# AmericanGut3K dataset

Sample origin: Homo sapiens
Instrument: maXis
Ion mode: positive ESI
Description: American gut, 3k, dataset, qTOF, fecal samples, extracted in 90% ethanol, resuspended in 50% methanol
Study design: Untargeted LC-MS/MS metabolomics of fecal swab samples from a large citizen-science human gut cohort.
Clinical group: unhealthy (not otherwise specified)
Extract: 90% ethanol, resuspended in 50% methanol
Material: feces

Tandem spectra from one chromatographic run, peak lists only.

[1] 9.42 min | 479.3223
466.3594:94 436.3736:125 435.3649:105 435.2617:74 315.2809:108 267.1772:65 248.0471:63 241.1916:68 177.1080:60 124.9395:88 116.9963:179 98.9850:999 89.0632:80 81.0697:91

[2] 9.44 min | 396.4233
396.4191:999 394.2191:117 376.9749:75 359.2284:70 331.8159:92 308.2964:70 299.1679:175 275.1273:78 240.1244:89 230.0127:58 227.1619:81 195.1154:125 188.0962:103 133.0814:86

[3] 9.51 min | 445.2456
443.3244:999 443.1981:308 403.3578:419 399.2527:506 307.2989:641 264.1747:321 243.0811:407 233.2227:407 188.1258:358 181.0934:296 179.0856:370 167.0714:444 131.0492:370 87.0433:321

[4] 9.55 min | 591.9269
589.5600:386 589.5092:405 589.4093:594 589.3619:622 442.4117:424 416.2758:330 349.2620:386 311.3185:424 310.3087:377 283.2615:877 255.2304:999 228.2042:537 227.2036:679 215.1517:462

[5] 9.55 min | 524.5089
521.3995:83 509.4022:80 507.4995:186 506.4945:775 282.2678:139 265.2729:125 264.2687:999 252.2690:179 236.2336:234 185.2227:99 183.1319:80 96.0812:72 89.0614:75 87.0537:93

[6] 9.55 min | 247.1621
230.1413:43 206.1382:54 165.1113:122 148.0828:96 125.0889:54 124.0863:999 107.0572:109

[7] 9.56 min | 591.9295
591.9350:430 590.4076:252 589.4421:406 589.3553:690 327.3369:349 310.3111:999 309.3271:284 308.2979:219 283.2639:901 256.2352:244 255.2321:804 228.2121:276 227.1998:398 115.0577:227

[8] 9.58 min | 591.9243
590.3536:237 588.3572:210 573.4070:204 492.3461:217 422.8535:191 360.2143:237 310.3134:526 283.2609:375 270.2860:204 255.2301:690 227.1981:999 175.1329:191 131.0686:217 87.0436:329

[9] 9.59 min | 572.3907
572.3898:999 570.7638:99 570.5469:322 570.4724:160 570.4180:188 569.3244:105 552.5340:167 534.5259:107 285.3011:123 284.2933:183 273.1598:110 266.2876:243 238.2525:89 227.1994:277

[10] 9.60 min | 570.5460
570.5544:999 567.9344:250 553.5350:270 552.5291:475 534.5370:183 347.1013:175 285.3000:241 284.2976:158 283.2625:266 265.2666:171 255.2297:216 228.2037:150 227.2056:416 133.0850:316

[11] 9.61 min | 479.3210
479.3236:999 477.2101:57 476.2924:67 463.4682:67 435.3815:79 348.2336:100 311.1388:86 267.1783:72 256.2554:50 242.2553:67 228.2307:64 103.8721:91 98.9833:868 80.9456:55

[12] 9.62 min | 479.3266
479.3261:999 477.3935:50 477.3417:88 435.3539:63 311.1366:57 268.1832:40 267.1653:55 256.2617:100 199.1120:40 198.1497:78 124.9399:48 98.9853:619 89.0604:62 87.0253:40

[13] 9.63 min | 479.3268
479.3245:999 476.3944:43 436.3591:55 435.3579:129 311.1355:47 301.9530:49 267.1709:112 256.2657:49 227.1936:53 141.1305:40 116.9897:42 103.0366:45 98.9848:840 87.0431:39

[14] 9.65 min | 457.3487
457.3419:999 455.4255:55 455.3379:147 454.3280:64 418.4531:125 289.1517:89 184.1017:70 121.0990:82 98.9826:58

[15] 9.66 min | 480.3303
480.3252:999 438.5171:123 436.3619:123 420.4228:94 311.1395:341 268.1769:101 267.1708:97 265.1708:94 256.2647:172 228.2344:116 124.9377:243 116.9937:97 98.9849:281 87.0476:120

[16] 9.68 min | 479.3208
479.3240:999 476.4282:73 465.3933:73 436.3762:97 312.1578:71 311.1393:113 277.1580:57 268.1739:62 267.1742:102 256.2480:66 240.1684:57 125.0848:57 116.9959:51 98.9847:335

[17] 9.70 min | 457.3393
457.3425:999 349.1086:122 317.2540:105 219.8682:82 188.0384:108 175.1278:72 120.9659:89 117.0918:112

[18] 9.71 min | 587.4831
585.5394:95 585.4027:526 584.5674:105 584.5038:164 573.4136:108 541.3396:92 311.3053:151 256.2340:214 255.2326:999 229.2063:92 227.2034:398 199.1696:105 87.0437:115 83.0814:92

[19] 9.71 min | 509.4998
509.4986:166 507.3329:88 507.2807:112 506.3423:85 313.2760:85 310.2287:115 300.3105:148 283.2842:133 282.2802:999 281.3122:115 255.2408:85 254.2486:379 98.9850:91 87.0422:100

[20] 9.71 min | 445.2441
445.2387:999 443.3258:157 443.2838:66 442.3440:37 399.2334:203 358.1860:44 324.3225:48 314.2181:46 278.0194:39 262.2521:44 231.0540:44 187.0323:55 89.0613:57 87.0461:87

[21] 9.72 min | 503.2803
503.2831:999 501.5099:69 501.3333:222 500.3472:62 458.2791:75 457.2819:234 426.9935:56 399.2297:81 191.0430:84 165.0497:75 121.0690:165

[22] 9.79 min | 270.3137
235.1757:999 213.1578:999

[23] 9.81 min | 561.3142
561.3212:999 559.5145:93 559.3813:815 558.4569:79 494.8066:64 457.3412:62 310.3270:77 282.2787:64 255.2361:292 227.2048:172 212.1035:60 158.9624:60 124.0871:91 87.0474:56

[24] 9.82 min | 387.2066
385.3080:295 385.2576:999 342.1871:256 341.1909:384 280.9040:269 275.2417:359 216.9257:282 178.1216:461 171.0921:231 91.0781:487

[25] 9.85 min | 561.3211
561.3253:999 559.5153:212 559.3806:889 558.3585:93 519.8807:85 515.3376:93 457.2899:79 310.3123:192 299.3062:96 281.2910:195 280.2474:87 200.1842:90 175.1369:102 124.0877:110

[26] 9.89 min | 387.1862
385.3496:430 385.2545:312 384.2733:172 367.3311:269 346.9882:322 341.1927:999 283.1474:226 225.1044:183 175.1112:258

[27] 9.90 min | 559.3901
557.4506:404 556.4681:628 556.3632:898 515.3187:662 486.3257:382 485.4956:337 469.2980:348 267.2874:314 203.1155:483 195.0690:370 145.0883:370 125.0800:348 124.0898:763 87.0452:999

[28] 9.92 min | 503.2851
503.2829:999 501.3565:69 501.2868:56 457.2976:56 453.8526:69 438.1996:51 427.1815:49 399.2367:69 359.1987:49 311.3013:59 310.2270:74 117.0679:92 97.0267:92

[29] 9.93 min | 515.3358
513.4496:640 513.3699:768 512.4009:999 512.3530:717 508.3285:871 473.2629:538 457.3036:692 417.2328:717 275.2747:538 236.9463:640 213.0867:794 86.0557:564 81.0287:794 75.0459:717

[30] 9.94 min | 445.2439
445.2408:999 443.3299:405 443.2791:126 443.2000:41 442.4295:99 427.3664:51 400.2416:53 399.2355:209 299.1630:63 233.1724:44 193.1947:53 191.0429:41 165.0904:80
